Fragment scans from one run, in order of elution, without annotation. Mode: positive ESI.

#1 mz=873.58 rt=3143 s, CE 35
dominant [>70%]: 595.24 594.30 | major [30-70%]: 593.30 535.30 534.30 | minor [10-30%]: 533.32 | trace [<10%]: 592.27 562.21

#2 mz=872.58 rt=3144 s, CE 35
dominant [>70%]: 594.29 593.31 | major [30-70%]: 534.27 533.31 | minor [10-30%]: 592.47 | trace [<10%]: 562.24

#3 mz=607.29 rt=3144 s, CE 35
dominant [>70%]: 547.27 | minor [10-30%]: 579.26 548.24 | trace [<10%]: 575.27 395.19

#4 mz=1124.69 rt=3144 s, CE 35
dominant [>70%]: 1066.60 | minor [10-30%]: 1106.59 1065.89 | trace [<10%]: 1096.54 1067.61 1038.62 995.61 864.53

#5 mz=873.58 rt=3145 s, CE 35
dominant [>70%]: 595.27 594.31 | major [30-70%]: 593.22 535.26 534.30 | minor [10-30%]: 533.31 | trace [<10%]: 562.24

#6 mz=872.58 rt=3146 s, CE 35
dominant [>70%]: 594.26 | major [30-70%]: 593.31 534.29 533.26 | minor [10-30%]: 592.47

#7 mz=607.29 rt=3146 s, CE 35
dominant [>70%]: 547.27 | minor [10-30%]: 579.29 548.24 395.23 | trace [<10%]: 580.29 575.21 519.23

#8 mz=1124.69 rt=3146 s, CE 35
dominant [>70%]: 1066.54 | minor [10-30%]: 1106.66 | trace [<10%]: 1096.72 1038.62 995.52

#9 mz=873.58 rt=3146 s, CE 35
dominant [>70%]: 595.28 594.30 | major [30-70%]: 593.37 535.26 534.27 533.40 | trace [<10%]: 592.19 562.29

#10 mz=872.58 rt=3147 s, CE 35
dominant [>70%]: 594.29 593.28 | major [30-70%]: 534.27 533.31 | minor [10-30%]: 592.24 | trace [<10%]: 562.29

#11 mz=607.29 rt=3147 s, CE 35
dominant [>70%]: 547.29 | minor [10-30%]: 579.29 548.29 395.18 | trace [<10%]: 575.23 519.29

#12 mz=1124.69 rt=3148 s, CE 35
dominant [>70%]: 1066.50 | minor [10-30%]: 1106.66 | trace [<10%]: 1096.65 1038.63 995.49

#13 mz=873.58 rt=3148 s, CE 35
dominant [>70%]: 595.23 594.28 | major [30-70%]: 593.32 535.29 534.33 | minor [10-30%]: 533.35 | trace [<10%]: 592.51 562.31

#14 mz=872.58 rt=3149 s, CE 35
dominant [>70%]: 594.37 | major [30-70%]: 593.29 534.27 533.27 | minor [10-30%]: 592.41 | trace [<10%]: 562.22 561.24

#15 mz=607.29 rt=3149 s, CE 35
dominant [>70%]: 547.25 | minor [10-30%]: 579.28 548.27 | trace [<10%]: 580.31 575.24 519.20 395.21

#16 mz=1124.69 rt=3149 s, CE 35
dominant [>70%]: 1066.59 | minor [10-30%]: 1106.64 | trace [<10%]: 1096.63 1065.68 1038.57 995.76 995.07 864.58

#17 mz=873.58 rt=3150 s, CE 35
dominant [>70%]: 595.23 594.30 | major [30-70%]: 593.33 535.27 534.28 | minor [10-30%]: 533.30 | trace [<10%]: 592.49

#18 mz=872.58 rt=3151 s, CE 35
dominant [>70%]: 594.26 593.30 | major [30-70%]: 534.26 533.28 | minor [10-30%]: 592.45 | trace [<10%]: 562.42

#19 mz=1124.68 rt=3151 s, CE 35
dominant [>70%]: 1066.65 | major [30-70%]: 1106.55 1066.04 | trace [<10%]: 1096.72 1067.68 1062.55 1038.52 995.56 864.50

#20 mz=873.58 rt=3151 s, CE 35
dominant [>70%]: 595.33 594.29 | major [30-70%]: 593.33 535.37 534.32 | minor [10-30%]: 533.41 | trace [<10%]: 813.59 592.44 562.33

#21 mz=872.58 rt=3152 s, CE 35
dominant [>70%]: 594.26 593.29 | major [30-70%]: 534.25 533.28 | minor [10-30%]: 592.36 | trace [<10%]: 562.32

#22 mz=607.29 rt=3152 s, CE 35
dominant [>70%]: 547.28 | minor [10-30%]: 548.35 395.20 | trace [<10%]: 579.21 575.23

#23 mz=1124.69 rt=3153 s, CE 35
dominant [>70%]: 1066.50 | minor [10-30%]: 1106.57 | trace [<10%]: 1096.59 1038.63 995.60

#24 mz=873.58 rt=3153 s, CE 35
dominant [>70%]: 595.27 594.33 | major [30-70%]: 593.48 535.28 534.32 | minor [10-30%]: 533.28 | trace [<10%]: 592.46 562.33

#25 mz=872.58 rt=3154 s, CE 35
dominant [>70%]: 594.25 593.28 | major [30-70%]: 534.25 533.29 | minor [10-30%]: 592.25

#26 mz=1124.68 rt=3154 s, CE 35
dominant [>70%]: 1066.61 | major [30-70%]: 1106.56 | minor [10-30%]: 1066.00 | trace [<10%]: 1096.54 1067.55 1038.58 995.55

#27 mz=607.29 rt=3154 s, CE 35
dominant [>70%]: 547.23 | minor [10-30%]: 548.26 395.22 | trace [<10%]: 579.28 575.19

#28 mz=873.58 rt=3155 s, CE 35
dominant [>70%]: 595.27 594.29 | major [30-70%]: 593.31 535.28 534.29 | minor [10-30%]: 533.27 | trace [<10%]: 592.37 562.27

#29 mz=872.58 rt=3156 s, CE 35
dominant [>70%]: 594.30 593.31 | major [30-70%]: 534.31 533.27 | minor [10-30%]: 592.40 | trace [<10%]: 562.30 561.33

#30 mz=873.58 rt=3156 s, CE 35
dominant [>70%]: 595.34 594.29 | major [30-70%]: 593.34 535.27 534.34 | minor [10-30%]: 533.37 | trace [<10%]: 592.40

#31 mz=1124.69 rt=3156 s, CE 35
dominant [>70%]: 1066.59 | minor [10-30%]: 1106.65 1065.75 | trace [<10%]: 1106.04 1096.67 1038.56 995.61 864.51

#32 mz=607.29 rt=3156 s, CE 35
dominant [>70%]: 547.28 | minor [10-30%]: 548.27 395.20 | trace [<10%]: 579.36 575.21

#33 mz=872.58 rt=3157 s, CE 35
dominant [>70%]: 594.26 | major [30-70%]: 593.30 534.37 533.32 | minor [10-30%]: 592.35

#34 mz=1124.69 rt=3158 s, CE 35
dominant [>70%]: 1066.63 | major [30-70%]: 1106.62 | minor [10-30%]: 1066.00 | trace [<10%]: 1096.59 1067.51 1038.66 995.59 899.56 864.61

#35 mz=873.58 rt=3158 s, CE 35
dominant [>70%]: 595.23 594.31 | major [30-70%]: 593.38 535.23 534.24 | minor [10-30%]: 533.25 | trace [<10%]: 592.35

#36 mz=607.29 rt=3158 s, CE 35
dominant [>70%]: 547.25 | minor [10-30%]: 548.25 395.20 | trace [<10%]: 579.14 575.20

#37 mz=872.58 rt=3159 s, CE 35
dominant [>70%]: 594.29 593.33 | major [30-70%]: 534.29 533.34 | minor [10-30%]: 592.41

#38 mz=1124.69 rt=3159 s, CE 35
dominant [>70%]: 1066.52 | minor [10-30%]: 1106.61 | trace [<10%]: 1096.68 1038.53 995.70

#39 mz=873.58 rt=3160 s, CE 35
dominant [>70%]: 595.25 594.31 | major [30-70%]: 593.38 535.35 534.29 | minor [10-30%]: 533.25 | trace [<10%]: 592.27 563.37 562.20

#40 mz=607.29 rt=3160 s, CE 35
dominant [>70%]: 547.27 | minor [10-30%]: 548.34 395.22 | trace [<10%]: 579.28 575.21

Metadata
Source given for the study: Spinacia oleracea
Acquired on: LTQ-FT (Thermo Fisher Scientific)
This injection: cultivar: Wasesaradaakari; organism: Spinacia oleracea; tissue: leaf
Data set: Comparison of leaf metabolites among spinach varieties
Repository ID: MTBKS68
